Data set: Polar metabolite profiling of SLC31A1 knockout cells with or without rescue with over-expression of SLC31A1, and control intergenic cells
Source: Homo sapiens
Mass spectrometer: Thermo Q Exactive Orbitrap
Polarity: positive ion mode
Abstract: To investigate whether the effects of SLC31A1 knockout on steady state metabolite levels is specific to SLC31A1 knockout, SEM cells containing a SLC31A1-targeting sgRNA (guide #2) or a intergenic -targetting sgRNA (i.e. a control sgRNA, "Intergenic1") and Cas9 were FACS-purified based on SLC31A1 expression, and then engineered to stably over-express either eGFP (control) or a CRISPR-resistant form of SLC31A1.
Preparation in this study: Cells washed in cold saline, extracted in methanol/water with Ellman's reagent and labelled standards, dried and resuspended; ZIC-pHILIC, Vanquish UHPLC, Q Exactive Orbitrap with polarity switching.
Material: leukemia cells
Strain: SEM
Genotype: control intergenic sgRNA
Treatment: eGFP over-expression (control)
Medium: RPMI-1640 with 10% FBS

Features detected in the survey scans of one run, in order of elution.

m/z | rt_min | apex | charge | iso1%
618.768 | 18.24 | 1.9e5 | - | -
536.758 | 18.24 | 1.7e5 | - | -
122.945 | 18.24 | 1.5e5 | - | -
680.769 | 18.24 | 1.4e5 | - | -
428.796 | 18.27 | 1.8e6 | - | -
494.768 | 18.27 | 1.1e6 | - | -
240.886 | 18.27 | 1.1e6 | - | -
450.804 | 18.27 | 6.0e5 | - | -
534.761 | 18.27 | 6.0e5 | - | -
472.786 | 18.27 | 5.1e5 | - | -
430.795 | 18.27 | 4.8e5 | - | -
512.805 | 18.27 | 3.9e5 | - | -
616.706 | 18.27 | 3.2e5 | - | -
160.893 | 18.27 | 2.8e5 | - | -
412.848 | 18.27 | 2.7e5 | - | -
534.786 | 18.27 | 2.4e5 | - | -
512.740 | 18.27 | 2.3e5 | - | -
596.787 | 18.27 | 2.0e5 | - | -
678.707 | 18.27 | 2.0e5 | - | -
352.846 | 18.27 | 1.9e5 | - | -
468.789 | 18.27 | 1.8e5 | - | -
700.688 | 18.27 | 1.7e5 | - | -
242.884 | 18.27 | 1.6e5 | - | -
572.742 | 18.27 | 1.5e5 | - | -
722.671 | 18.27 | 1.4e5 | - | -
444.770 | 18.29 | 1.1e6 | - | -
202.892 | 18.29 | 9.9e5 | - | -
366.822 | 18.29 | 9.4e5 | - | -
510.742 | 18.29 | 9.4e5 | - | -
243.981 | 18.29 | 7.6e5 | - | -
390.802 | 18.29 | 6.3e5 | - | -
80.954 | 18.29 | 6.2e5 | - | -
550.735 | 18.29 | 4.4e5 | - | -
488.760 | 18.29 | 4.1e5 | - | -
244.884 | 18.29 | 3.9e5 | - | -
164.898 | 18.29 | 3.4e5 | - | -
446.768 | 18.29 | 3.3e5 | - | -
160.896 | 18.29 | 3.2e5 | - | -
198.923 | 18.29 | 3.0e5 | - | -
574.805 | 18.29 | 2.7e5 | - | -
362.825 | 18.29 | 2.5e5 | - | -
428.821 | 18.29 | 2.5e5 | - | -
566.709 | 18.29 | 2.4e5 | - | -
594.724 | 18.29 | 2.3e5 | - | -
368.820 | 18.29 | 1.9e5 | - | -
225.100 | 18.29 | 1.8e5 | - | -
694.680 | 18.29 | 1.7e5 | - | -
610.698 | 18.29 | 1.6e5 | - | -
429.240 | 18.29 | 1.6e5 | - | -
656.725 | 18.29 | 1.6e5 | - | -
718.725 | 18.29 | 1.5e5 | - | -
612.761 | 18.29 | 1.5e5 | - | -
634.743 | 18.29 | 1.4e5 | - | -
404.778 | 18.32 | 1.6e6 | - | -
382.796 | 18.32 | 8.5e5 | - | -
526.716 | 18.32 | 5.5e5 | - | -
466.779 | 18.32 | 4.8e5 | - | -
406.776 | 18.32 | 4.2e5 | - | -
344.840 | 18.32 | 3.5e5 | - | -
266.152 | 18.32 | 2.9e5 | - | -
528.779 | 18.32 | 2.8e5 | - | -
632.680 | 18.32 | 2.7e5 | - | -
504.735 | 18.32 | 2.7e5 | - | -
384.794 | 18.32 | 2.5e5 | - | -
79.990 | 18.32 | 2.2e5 | - | -
256.860 | 18.32 | 2.2e5 | - | -
462.742 | 18.32 | 1.9e5 | - | -
550.761 | 18.32 | 1.8e5 | - | -
196.938 | 18.32 | 1.7e5 | - | -
156.042 | 18.32 | 1.5e5 | - | -
626.672 | 18.32 | 1.4e5 | - | -
582.682 | 18.32 | 1.4e5 | - | -
300.850 | 18.32 | 1.3e5 | - | -
420.752 | 18.35 | 7.3e5 | - | -
340.804 | 18.35 | 5.8e5 | - | -
260.858 | 18.35 | 5.4e5 | - | -
460.744 | 18.35 | 5.1e5 | - | -
542.690 | 18.35 | 3.2e5 | - | -
444.795 | 18.35 | 2.6e5 | - | -
422.750 | 18.35 | 2.5e5 | - | -
528.715 | 18.35 | 2.2e5 | - | -
138.919 | 18.35 | 2.2e5 | - | -
590.779 | 18.35 | 2.1e5 | - | -
544.753 | 18.35 | 1.9e5 | - | -
160.910 | 18.35 | 1.7e5 | - | -
566.734 | 18.35 | 1.7e5 | - | -
606.753 | 18.35 | 1.6e5 | - | -
588.717 | 18.35 | 1.4e5 | - | -
262.856 | 18.35 | 1.3e5 | - | -
96.928 | 18.37 | 1.7e6 | - | -
218.866 | 18.37 | 7.3e5 | - | -
398.770 | 18.37 | 3.8e5 | - | -
360.814 | 18.37 | 3.1e5 | - | -
482.752 | 18.37 | 2.3e5 | - | -
460.770 | 18.37 | 1.9e5 | - | -
176.867 | 18.37 | 1.6e5 | - | -
156.945 | 18.37 | 1.5e5 | - | -
628.735 | 18.37 | 1.5e5 | - | -
544.689 | 18.37 | 1.4e5 | - | -
400.768 | 18.37 | 1.4e5 | - | -
